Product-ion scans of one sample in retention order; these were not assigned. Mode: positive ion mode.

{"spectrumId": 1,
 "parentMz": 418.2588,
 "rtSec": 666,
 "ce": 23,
 "mz_array": [78.091,78.098,182.129,263.969,298.148],
 "intensity_array": [95.5,96.6,92.9,99.6,100.0]}

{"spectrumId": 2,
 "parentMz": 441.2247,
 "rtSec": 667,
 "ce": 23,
 "mz_array": [201.128,260.164,356.155,441.225],
 "intensity_array": [0.6,0.6,0.7,100.0]}

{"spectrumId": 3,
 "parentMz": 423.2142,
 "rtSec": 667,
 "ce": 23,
 "mz_array": [52.031,80.076,117.855,133.086,158.003,205.967,228.966,270.783,303.866,391.671,423.214],
 "intensity_array": [0.9,1.0,0.9,1.0,1.2,1.0,1.4,1.0,0.9,1.2,100.0]}

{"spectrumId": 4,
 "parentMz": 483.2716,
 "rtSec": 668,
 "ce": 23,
 "mz_array": [89.060,107.967,130.161,133.086,149.865,177.112,200.026,399.178,467.355],
 "intensity_array": [67.0,43.8,33.2,52.6,34.6,54.6,34.1,100.0,43.6]}

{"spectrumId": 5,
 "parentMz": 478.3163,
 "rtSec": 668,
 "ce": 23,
 "mz_array": [139.949,143.167,173.194,228.965,272.004],
 "intensity_array": [58.9,55.0,57.1,100.0,59.6]}

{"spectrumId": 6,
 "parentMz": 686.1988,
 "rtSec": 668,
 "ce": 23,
 "mz_array": [221.084,228.962,239.095,341.017,355.070,356.071,357.067,359.029,360.030,361.024,429.088,430.088,431.087,686.205],
 "intensity_array": [18.4,10.5,13.9,12.5,31.0,25.6,34.2,20.1,9.1,16.5,44.5,35.5,100.0,18.1]}

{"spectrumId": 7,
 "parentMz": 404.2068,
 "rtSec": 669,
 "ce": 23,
 "mz_array": [175.994,228.968,231.153,277.707,336.334,404.210],
 "intensity_array": [89.9,100.0,89.6,85.7,78.5,97.4]}

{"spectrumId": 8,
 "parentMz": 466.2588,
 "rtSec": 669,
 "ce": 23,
 "mz_array": [83.906,92.870,127.116,151.041,349.414,408.896],
 "intensity_array": [87.0,84.1,88.9,84.8,100.0,92.7]}

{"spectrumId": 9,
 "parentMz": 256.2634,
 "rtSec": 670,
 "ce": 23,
 "mz_array": [256.263],
 "intensity_array": [100.0]}

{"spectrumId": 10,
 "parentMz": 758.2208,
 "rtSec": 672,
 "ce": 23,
 "mz_array": [149.045,167.056,184.074,221.085,225.043,239.095,281.051,299.062,341.019,355.070,359.029,415.037,429.088,503.107],
 "intensity_array": [9.3,9.2,27.7,15.4,10.4,17.1,47.3,100.0,16.9,57.8,32.9,49.3,60.4,74.5]}

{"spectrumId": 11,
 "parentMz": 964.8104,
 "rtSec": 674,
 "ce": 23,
 "mz_array": [102.128,187.915,242.756,291.682,517.621],
 "intensity_array": [100.0,1.2,1.0,1.2,1.1]}

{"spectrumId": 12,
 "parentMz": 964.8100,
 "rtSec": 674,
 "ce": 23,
 "mz_array": [102.128,103.131,169.090,202.089,228.962,252.231,308.108,312.358,313.023,349.821,355.737,427.890,433.449,479.961],
 "intensity_array": [100.0,9.8,1.3,2.9,1.3,1.2,1.3,1.2,1.3,1.3,1.2,1.2,1.3,1.2]}

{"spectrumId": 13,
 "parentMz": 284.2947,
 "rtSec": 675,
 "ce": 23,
 "mz_array": [284.294],
 "intensity_array": [100.0]}

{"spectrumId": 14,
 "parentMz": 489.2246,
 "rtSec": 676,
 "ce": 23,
 "mz_array": [81.052,152.062,202.089,228.968,262.816,377.188,433.251,489.225],
 "intensity_array": [0.8,0.9,1.6,1.3,0.9,2.0,2.1,100.0]}

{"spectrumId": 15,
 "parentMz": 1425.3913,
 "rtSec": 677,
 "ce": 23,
 "mz_array": [149.045,221.084,225.043,239.095,281.051,295.103,299.061,355.070,356.070,359.029,415.036,429.088,430.089,431.088],
 "intensity_array": [22.1,58.3,32.7,35.0,34.8,26.2,56.4,100.0,28.5,30.3,21.3,62.7,20.7,17.6]}

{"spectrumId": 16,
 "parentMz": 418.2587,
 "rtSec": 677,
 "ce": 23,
 "mz_array": [52.966,55.962,110.951,194.803,228.969,255.008,342.693,343.131,381.889,403.779,409.990],
 "intensity_array": [44.3,69.3,43.9,51.4,100.0,48.2,51.3,51.8,52.2,63.5,48.7]}

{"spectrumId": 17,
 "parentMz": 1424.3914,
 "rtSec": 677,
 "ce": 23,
 "mz_array": [149.045,221.084,225.043,239.095,281.051,295.103,299.061,341.018,355.070,359.028,369.123,415.037,429.088,503.107],
 "intensity_array": [16.0,55.2,23.2,34.2,34.5,20.7,54.2,19.6,100.0,30.9,11.3,26.5,63.7,13.9]}

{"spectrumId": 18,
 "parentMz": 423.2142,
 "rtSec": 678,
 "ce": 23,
 "mz_array": [89.060,127.055,129.096,199.240,267.971,307.008,423.214],
 "intensity_array": [1.3,0.8,0.9,0.9,0.8,1.0,100.0]}

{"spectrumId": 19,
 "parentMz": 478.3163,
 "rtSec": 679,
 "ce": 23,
 "mz_array": [68.950,83.045,185.148,207.087,283.692,379.396],
 "intensity_array": [89.7,100.0,92.9,95.1,93.3,99.2]}

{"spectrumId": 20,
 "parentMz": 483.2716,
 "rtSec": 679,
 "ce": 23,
 "mz_array": [74.008,87.942,89.060,113.908,228.964,265.218,328.909,342.412,378.365,399.178,467.356],
 "intensity_array": [24.6,25.0,57.7,31.4,68.6,29.2,27.2,30.0,27.1,100.0,52.5]}

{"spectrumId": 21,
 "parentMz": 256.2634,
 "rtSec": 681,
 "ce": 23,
 "mz_array": [202.078,256.263],
 "intensity_array": [0.7,100.0]}

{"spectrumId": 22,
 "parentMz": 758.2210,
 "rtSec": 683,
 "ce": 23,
 "mz_array": [149.045,184.073,221.084,225.044,239.095,281.051,295.103,299.061,341.018,355.070,359.028,415.036,429.089,503.107],
 "intensity_array": [11.1,30.2,29.2,14.1,20.9,50.4,9.7,100.0,15.1,57.2,49.5,57.6,69.2,68.3]}

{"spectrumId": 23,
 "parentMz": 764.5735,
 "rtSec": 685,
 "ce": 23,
 "mz_array": [85.101,102.128,106.059,146.808,164.830,184.073,202.089,256.944,607.389,663.453],
 "intensity_array": [4.5,100.0,2.9,3.0,3.1,7.8,4.7,2.8,15.7,21.7]}

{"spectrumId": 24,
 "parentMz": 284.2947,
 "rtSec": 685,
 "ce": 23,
 "mz_array": [284.294],
 "intensity_array": [100.0]}

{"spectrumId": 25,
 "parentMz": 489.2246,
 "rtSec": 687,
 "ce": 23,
 "mz_array": [58.949,68.885,80.074,85.040,142.161,207.232,208.212,222.092,258.059,377.189,400.986,406.278,433.251,489.225],
 "intensity_array": [0.8,0.7,0.7,0.7,0.9,0.8,0.8,0.8,0.7,1.6,0.8,0.8,2.1,100.0]}

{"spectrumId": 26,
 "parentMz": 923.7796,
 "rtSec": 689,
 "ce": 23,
 "mz_array": [119.948,122.151,148.901,202.089,221.228,290.818,373.220,603.191,743.962,806.044,923.767],
 "intensity_array": [64.1,58.4,49.1,92.2,48.9,51.5,57.5,60.5,51.9,65.8,100.0]}

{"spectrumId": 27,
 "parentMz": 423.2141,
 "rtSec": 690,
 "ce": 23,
 "mz_array": [111.980,116.880,129.894,137.119,223.829,228.970,345.052,423.214],
 "intensity_array": [0.9,1.1,1.0,1.1,1.0,2.1,1.0,100.0]}

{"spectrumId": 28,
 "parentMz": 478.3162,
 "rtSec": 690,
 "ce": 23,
 "mz_array": [74.004,83.922,110.896,137.111,228.964,260.190,293.010,305.087,305.276,390.055,447.033,459.701],
 "intensity_array": [48.9,42.3,52.8,54.4,100.0,55.4,44.4,46.5,47.9,46.0,50.4,48.0]}

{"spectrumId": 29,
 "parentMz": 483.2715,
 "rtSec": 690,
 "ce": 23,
 "mz_array": [58.028,60.968,89.060,107.967,155.065,194.972,228.965,234.758,399.178,467.359,468.787],
 "intensity_array": [30.3,30.9,63.2,50.8,29.3,32.5,46.5,34.3,100.0,71.6,35.4]}

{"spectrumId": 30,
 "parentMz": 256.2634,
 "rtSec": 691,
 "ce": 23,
 "mz_array": [256.263],
 "intensity_array": [100.0]}

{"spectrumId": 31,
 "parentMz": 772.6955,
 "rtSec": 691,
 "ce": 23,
 "mz_array": [82.023,184.073,202.089,221.085,295.103,369.123,433.688],
 "intensity_array": [8.0,100.0,15.4,12.8,14.7,13.2,12.1]}

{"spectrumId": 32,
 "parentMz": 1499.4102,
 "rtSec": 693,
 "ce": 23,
 "mz_array": [221.084,225.043,239.095,281.051,295.103,299.062,355.070,356.071,357.068,359.028,415.037,429.088,430.090,431.088],
 "intensity_array": [82.9,38.7,44.2,35.1,24.8,63.1,100.0,27.8,22.3,33.1,21.1,58.3,25.0,16.8]}

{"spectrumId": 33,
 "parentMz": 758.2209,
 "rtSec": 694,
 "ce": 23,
 "mz_array": [149.045,184.073,202.078,221.085,239.094,281.051,299.061,341.018,355.070,359.028,415.036,429.088,475.005,503.107],
 "intensity_array": [11.4,25.2,31.3,18.4,19.8,37.1,100.0,17.2,42.7,30.6,43.7,59.0,7.5,59.0]}

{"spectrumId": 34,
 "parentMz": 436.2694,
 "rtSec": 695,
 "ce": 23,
 "mz_array": [60.909,170.210,202.086,228.961,231.744,315.257],
 "intensity_array": [50.1,59.2,47.5,100.0,55.1,57.7]}

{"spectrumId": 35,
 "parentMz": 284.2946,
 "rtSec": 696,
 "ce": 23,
 "mz_array": [202.078,284.295],
 "intensity_array": [0.8,100.0]}

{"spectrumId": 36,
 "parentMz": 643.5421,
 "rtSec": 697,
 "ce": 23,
 "mz_array": [83.886,157.035,189.179,253.896,275.198,325.180,329.104,339.352,426.368,454.396,643.541],
 "intensity_array": [1.5,1.1,1.6,1.5,18.4,1.8,1.3,1.2,1.3,1.9,100.0]}

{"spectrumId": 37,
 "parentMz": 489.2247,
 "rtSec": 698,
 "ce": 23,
 "mz_array": [53.897,62.018,115.104,135.074,208.168,228.960,228.971,373.755,377.188,400.094,418.997,433.251,468.363,489.225],
 "intensity_array": [0.7,0.7,0.8,0.7,0.7,1.0,1.0,0.7,2.4,0.7,0.7,2.8,0.8,100.0]}

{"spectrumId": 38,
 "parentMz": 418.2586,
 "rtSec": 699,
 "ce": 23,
 "mz_array": [54.015,65.932,87.040,110.892,113.981,147.170,150.029,199.900,418.261],
 "intensity_array": [89.7,96.0,83.1,99.4,84.1,87.7,99.6,100.0,96.9]}

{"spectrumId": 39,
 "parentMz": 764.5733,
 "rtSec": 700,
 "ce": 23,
 "mz_array": [80.948,85.101,101.932,102.128,163.965,184.074,202.089,395.239,416.418,443.197,543.617,607.392,663.453,676.424],
 "intensity_array": [3.5,4.9,3.5,100.0,3.4,3.4,4.9,3.3,3.2,3.9,3.1,13.0,24.2,3.4]}

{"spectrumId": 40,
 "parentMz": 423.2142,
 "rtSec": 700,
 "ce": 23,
 "mz_array": [67.919,77.026,86.074,133.086,147.886,202.090,228.963,229.909,244.814,248.890,423.214],
 "intensity_array": [1.1,0.9,1.0,1.0,1.1,2.0,1.2,0.9,1.0,0.9,100.0]}

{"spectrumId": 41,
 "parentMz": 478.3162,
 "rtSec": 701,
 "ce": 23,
 "mz_array": [66.093,68.979,202.089,252.986,254.073],
 "intensity_array": [67.5,61.0,100.0,66.6,63.2]}

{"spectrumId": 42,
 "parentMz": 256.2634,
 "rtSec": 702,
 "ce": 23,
 "mz_array": [256.263],
 "intensity_array": [100.0]}

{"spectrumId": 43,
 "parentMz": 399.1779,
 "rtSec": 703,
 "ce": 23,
 "mz_array": [81.070,116.107,134.117,380.354,399.178],
 "intensity_array": [0.6,1.1,1.5,0.8,100.0]}

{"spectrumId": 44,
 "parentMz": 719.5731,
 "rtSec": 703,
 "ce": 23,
 "mz_array": [351.229,719.572],
 "intensity_array": [15.6,100.0]}

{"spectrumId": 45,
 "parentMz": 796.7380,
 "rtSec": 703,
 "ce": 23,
 "mz_array": [98.943,102.128,182.930,184.074,202.089,228.959,228.971,232.737,347.039,387.972,422.819,487.212,524.476,526.479],
 "intensity_array": [20.9,100.0,22.2,59.6,40.3,29.1,39.5,19.6,22.3,23.6,20.0,23.5,25.9,39.0]}

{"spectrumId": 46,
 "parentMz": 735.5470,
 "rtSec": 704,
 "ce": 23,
 "mz_array": [95.944,116.151,166.811,184.073,202.090,312.019,589.211,722.723],
 "intensity_array": [49.8,43.8,41.9,100.0,84.2,44.2,52.4,40.1]}

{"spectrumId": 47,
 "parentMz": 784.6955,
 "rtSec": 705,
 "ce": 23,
 "mz_array": [150.925,184.073,321.268,388.732,420.737,664.465],
 "intensity_array": [55.9,100.0,52.3,53.1,50.0,55.9]}

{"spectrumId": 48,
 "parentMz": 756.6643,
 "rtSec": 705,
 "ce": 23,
 "mz_array": [228.962,283.102,367.991,399.112,513.864,536.675,537.379],
 "intensity_array": [100.0,75.1,66.0,55.9,67.1,60.9,65.7]}

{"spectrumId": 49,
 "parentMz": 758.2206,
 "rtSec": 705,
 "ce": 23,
 "mz_array": [149.045,184.073,221.084,225.043,228.968,239.095,281.051,299.061,341.018,355.070,359.029,415.036,429.089,503.107],
 "intensity_array": [12.1,26.1,17.1,10.6,9.1,17.2,44.5,100.0,13.8,40.9,37.9,40.6,60.9,55.7]}

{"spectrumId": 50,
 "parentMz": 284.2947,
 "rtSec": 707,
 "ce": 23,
 "mz_array": [284.295],
 "intensity_array": [100.0]}

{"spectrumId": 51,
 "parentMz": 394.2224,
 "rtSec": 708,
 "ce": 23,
 "mz_array": [62.910,186.167,228.960,228.973,314.038,352.338,382.817],
 "intensity_array": [67.6,53.0,72.2,100.0,62.3,67.2,59.8]}

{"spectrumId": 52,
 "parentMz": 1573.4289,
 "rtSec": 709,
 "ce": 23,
 "mz_array": [221.084,225.043,239.094,281.050,295.103,299.062,341.018,355.070,356.070,357.068,359.029,415.037,429.089,430.089],
 "intensity_array": [81.9,31.3,44.7,40.0,28.1,78.5,15.9,100.0,40.1,20.8,21.0,29.4,61.3,27.6]}

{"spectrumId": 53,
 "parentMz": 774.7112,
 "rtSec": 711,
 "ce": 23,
 "mz_array": [98.982,102.128,184.073,228.961,228.973,264.109,533.163,556.292,688.728],
 "intensity_array": [3.5,7.0,100.0,5.4,4.4,3.7,3.9,3.9,4.5]}

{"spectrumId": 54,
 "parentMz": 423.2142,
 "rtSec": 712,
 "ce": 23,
 "mz_array": [89.060,286.851,310.075,423.214],
 "intensity_array": [1.2,0.9,1.0,100.0]}

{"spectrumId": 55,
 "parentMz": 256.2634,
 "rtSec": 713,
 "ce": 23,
 "mz_array": [256.263],
 "intensity_array": [100.0]}

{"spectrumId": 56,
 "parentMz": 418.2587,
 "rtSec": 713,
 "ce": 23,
 "mz_array": [108.029,110.143,153.993,197.920,202.090,223.927,228.972],
 "intensity_array": [67.3,45.8,54.6,46.5,100.0,56.9,74.0]}

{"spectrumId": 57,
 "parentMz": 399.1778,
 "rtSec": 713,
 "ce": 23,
 "mz_array": [116.107,127.112,134.117,380.352,381.355,399.177],
 "intensity_array": [1.6,0.5,1.7,1.1,0.7,100.0]}

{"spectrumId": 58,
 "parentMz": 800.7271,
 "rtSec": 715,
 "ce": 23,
 "mz_array": [102.128,157.099,184.074,202.089,279.270,302.193,335.873,367.006],
 "intensity_array": [96.5,26.9,100.0,56.0,27.3,27.8,27.3,28.1]}

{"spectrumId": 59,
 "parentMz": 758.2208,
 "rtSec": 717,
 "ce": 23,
 "mz_array": [149.045,184.073,221.085,239.095,281.051,295.103,299.062,299.082,341.019,355.069,359.029,415.036,429.088,503.108],
 "intensity_array": [11.1,25.6,18.0,19.4,40.7,7.8,100.0,7.8,13.3,46.3,30.5,47.0,63.1,58.6]}

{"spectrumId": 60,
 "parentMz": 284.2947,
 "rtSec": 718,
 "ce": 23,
 "mz_array": [284.294],
 "intensity_array": [100.0]}

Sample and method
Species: Homo sapiens
Acquired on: Thermo Orbitrap Exploris 240
Preparation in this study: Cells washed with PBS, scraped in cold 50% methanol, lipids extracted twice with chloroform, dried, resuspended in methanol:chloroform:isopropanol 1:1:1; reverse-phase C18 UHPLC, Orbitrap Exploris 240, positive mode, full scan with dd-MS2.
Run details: strain: HFF-hTERT fibroblasts; material: cultured fibroblast cells; time: 48 hours post infection; treatment: mock infection
Study: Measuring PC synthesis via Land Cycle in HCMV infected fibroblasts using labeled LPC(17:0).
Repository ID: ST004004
